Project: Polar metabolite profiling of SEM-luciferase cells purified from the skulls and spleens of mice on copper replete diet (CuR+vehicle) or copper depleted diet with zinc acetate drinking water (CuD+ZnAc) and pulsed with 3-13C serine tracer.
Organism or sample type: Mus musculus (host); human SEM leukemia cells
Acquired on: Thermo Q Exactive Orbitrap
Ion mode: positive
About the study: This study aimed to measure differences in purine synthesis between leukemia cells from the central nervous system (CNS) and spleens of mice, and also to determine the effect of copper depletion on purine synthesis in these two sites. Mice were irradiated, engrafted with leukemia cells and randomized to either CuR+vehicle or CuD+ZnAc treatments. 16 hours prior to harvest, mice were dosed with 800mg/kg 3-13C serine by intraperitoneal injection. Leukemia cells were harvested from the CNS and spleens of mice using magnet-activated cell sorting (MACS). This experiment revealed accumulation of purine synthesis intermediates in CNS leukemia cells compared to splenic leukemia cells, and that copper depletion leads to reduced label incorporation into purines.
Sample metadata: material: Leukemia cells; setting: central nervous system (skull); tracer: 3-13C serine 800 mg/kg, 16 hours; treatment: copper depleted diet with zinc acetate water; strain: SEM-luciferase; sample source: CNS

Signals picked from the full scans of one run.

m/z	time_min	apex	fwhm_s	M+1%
136.086	1.24	4.6e5	8	-
151.097	1.24	4.4e5	6	-
163.097	1.24	3.8e5	6	-
179.092	1.24	3.7e5	11	-
149.081	1.24	3.7e5	8	-
220.116	1.24	3.3e5	12	-
175.097	1.24	3.1e5	8	-
357.130	1.24	2.8e5	58	-
194.103	1.24	2.2e5	9	-
153.113	1.24	2.1e5	6	-
164.081	1.24	2.1e5	9	-
165.076	1.24	2.0e5	7	-
177.113	1.24	1.9e5	7	-
504.330	1.24	1.9e5	21	-
232.115	1.24	1.7e5	9	-
89.071	1.24	1.6e5	26	-
216.121	1.24	1.6e5	8	-
517.322	1.24	1.5e5	33	-
142.097	1.24	1.5e5	20	-
86.060	1.24	1.3e5	40	-
675.643	1.24	1.2e5	11	-
181.158	1.24	1.2e5	62	-
87.091	1.26	7.2e5	5	-
103.086	1.26	4.7e5	6	-
128.118	1.26	4.4e5	6	-
119.081	1.26	3.3e5	7	-
326.364	1.26	2.4e5	65	-
298.335	1.26	2.2e5	44	-
266.165	1.26	2.0e5	52	-
377.307	1.26	1.1e5	42	-
169.169	1.28	1.1e5	29	-
369.365	1.28	1.1e5	19	-
371.143	1.32	3.6e5	83	-
336.297	1.32	1.3e5	55	-
71.939	1.34	1.0e6	24	-
144.927	1.34	5.5e5	93	-
250.171	1.34	4.1e5	81	-
385.159	1.34	1.8e5	65	-
439.356	1.34	1.2e5	21	-
128.106	1.34	1.1e5	50	-
796.509	1.40	1.2e5	67	-
74.098	1.42	1.3e5	14	-
408.286	1.44	2.0e5	77	-
98.071	1.46	1.2e6	5	-
140.081	1.46	1.0e6	6	-
137.082	1.46	9.1e5	5	-
122.071	1.46	8.6e5	7	-
154.097	1.46	6.1e5	6	-
179.092	1.46	5.8e5	5	-
136.086	1.46	5.7e5	6	-
151.097	1.46	5.4e5	6	-
163.097	1.46	5.1e5	6	-
165.113	1.46	4.1e5	7	-
152.081	1.46	4.0e5	5	-
115.086	1.46	3.9e5	6	-
127.086	1.46	3.0e5	6	-
125.082	1.46	2.9e5	22	-
150.102	1.46	2.9e5	6	-
165.076	1.46	2.6e5	5	-
191.092	1.46	2.6e5	5	-
156.076	1.46	2.3e5	5	-
178.097	1.46	1.7e5	9	-
301.129	1.46	1.6e5	71	-
71.938	1.54	7.8e5	13	-
147.091	1.54	1.4e5	79	-
445.309	1.56	1.1e5	40	-
396.373	1.56	1.1e5	19	-
214.251	1.59	1.3e5	18	-
162.091	1.59	1.1e5	20	-
140.081	1.65	1.0e6	5	-
101.070	1.65	9.4e5	6	-
137.082	1.65	9.0e5	5	-
97.076	1.65	7.5e5	5	-
151.097	1.65	6.2e5	5	-
179.092	1.65	5.8e5	3	-
136.086	1.65	5.6e5	5	-
166.097	1.65	5.1e5	5	-
163.097	1.65	4.9e5	5	-
155.092	1.65	4.5e5	8	-
115.086	1.65	4.0e5	3	-
149.081	1.65	3.9e5	3	-
675.642	1.65	3.9e5	8	-
207.122	1.65	3.8e5	12	-
152.081	1.65	3.7e5	8	-
138.066	1.65	3.6e5	12	-
834.496	1.65	3.6e5	10	68
110.071	1.65	3.1e5	9	-
138.102	1.65	2.6e5	19	-
142.097	1.65	1.7e5	7	-
99.055	1.65	1.7e5	16	-
909.518	1.67	1.1e6	9	47
577.484	1.67	6.8e5	8	36
625.485	1.67	5.0e5	9	-
103.086	1.67	4.9e5	6	-
762.497	1.67	4.8e5	9	47
884.515	1.67	4.7e5	7	-
603.499	1.67	4.5e5	12	48
385.254	1.67	3.4e5	12	-
907.503	1.67	3.2e5	9	-
932.593	1.67	2.7e5	5	-
605.515	1.67	2.5e5	9	-
862.529	1.67	2.2e5	7	-
442.338	1.67	1.8e5	71	-
458.281	1.67	1.7e5	47	-
902.547	1.69	1.3e6	10	59
887.535	1.69	1.1e6	10	53
814.528	1.69	9.7e5	10	50
840.544	1.69	8.7e5	9	62
885.519	1.69	5.4e5	8	79
880.560	1.69	5.0e5	9	47
749.499	1.69	4.7e5	8	-
748.494	1.69	4.4e5	15	-
126.102	1.69	4.1e5	6	-
876.531	1.69	4.0e5	10	-
810.492	1.69	3.8e5	14	-
918.343	1.69	3.1e5	5	-
930.578	1.69	3.0e5	6	-
878.543	1.69	2.6e5	7	-
858.497	1.69	2.5e5	7	86
771.482	1.69	2.3e5	7	-
270.308	1.69	1.9e5	26	-
333.286	1.69	1.5e5	20	-
740.489	1.71	1.1e6	30	55
902.366	1.71	9.2e5	10	48
930.397	1.71	7.5e5	8	69
585.192	1.71	7.3e5	25	-
885.339	1.71	4.8e5	8	62
943.395	1.71	4.4e5	8	66
776.523	1.71	3.9e5	15	55
882.572	1.71	3.0e5	15	-
745.523	1.73	9.9e5	32	-
483.034	1.73	3.6e5	15	-
786.494	1.73	3.4e5	15	-
682.330	1.73	3.3e5	8	-
676.269	1.73	3.3e5	6	-
774.510	1.73	2.8e5	5	-
742.504	1.75	1.3e6	29	44
750.509	1.75	1.1e6	24	48
719.311	1.75	7.4e5	7	-
674.253	1.75	6.8e5	14	-
844.622	1.75	4.3e5	22	64
695.325	1.75	4.1e5	9	-
443.279	1.75	3.7e5	24	-
429.264	1.75	3.5e5	24	-
800.583	1.75	3.3e5	18	-
533.316	1.75	3.1e5	9	-
658.258	1.75	2.6e5	7	-
856.554	1.77	1.1e6	23	51
184.072	1.77	9.2e5	30	-
860.585	1.77	8.6e5	23	66
798.601	1.77	8.5e5	23	-
855.543	1.77	6.4e5	26	-
767.545	1.77	5.4e5	26	-
820.588	1.77	4.5e5	16	-
452.368	1.77	2.3e5	13	-
747.575	1.79	1.3e6	28	36
858.570	1.79	1.2e6	23	53
772.552	1.79	1.2e6	26	-
804.520	1.79	1.1e6	30	48
87.398	1.79	1.1e6	23	-
745.560	1.79	1.0e6	21	-
84.620	1.79	9.8e5	23	-
90.066	1.79	9.6e5	23	-
774.603	1.79	9.5e5	24	50
84.285	1.79	8.3e5	23	-
86.951	1.79	7.9e5	23	-
87.511	1.79	7.7e5	25	-
84.618	1.79	7.4e5	23	-
764.489	1.79	7.3e5	32	-
87.623	1.79	7.3e5	9	-
84.283	1.79	6.7e5	24	-
87.175	1.79	6.6e5	24	-
90.064	1.79	6.6e5	25	-
436.316	1.79	6.5e5	26	-
792.560	1.79	6.3e5	16	63
86.950	1.79	6.2e5	26	-
818.606	1.79	6.1e5	25	-
87.509	1.79	5.7e5	26	-
332.317	1.79	5.5e5	48	-
89.842	1.79	5.4e5	24	-
81.392	1.79	5.3e5	26	-
822.604	1.79	5.2e5	13	-
90.177	1.79	5.0e5	21	-
793.525	1.79	5.0e5	23	-
731.572	1.79	4.3e5	16	-
478.935	1.79	4.3e5	15	-
87.174	1.79	4.2e5	22	-
441.762	1.79	4.0e5	20	-
654.297	1.79	3.9e5	11	-
90.176	1.79	3.9e5	17	-
89.840	1.79	3.8e5	18	-
87.063	1.79	3.8e5	21	-
84.396	1.79	3.8e5	23	-
863.603	1.79	3.7e5	34	-
716.524	1.79	3.7e5	16	-
87.735	1.79	3.6e5	20	-
87.622	1.79	3.5e5	22	-
81.505	1.79	3.4e5	13	-
87.287	1.79	3.3e5	9	-
84.395	1.79	3.2e5	15	-
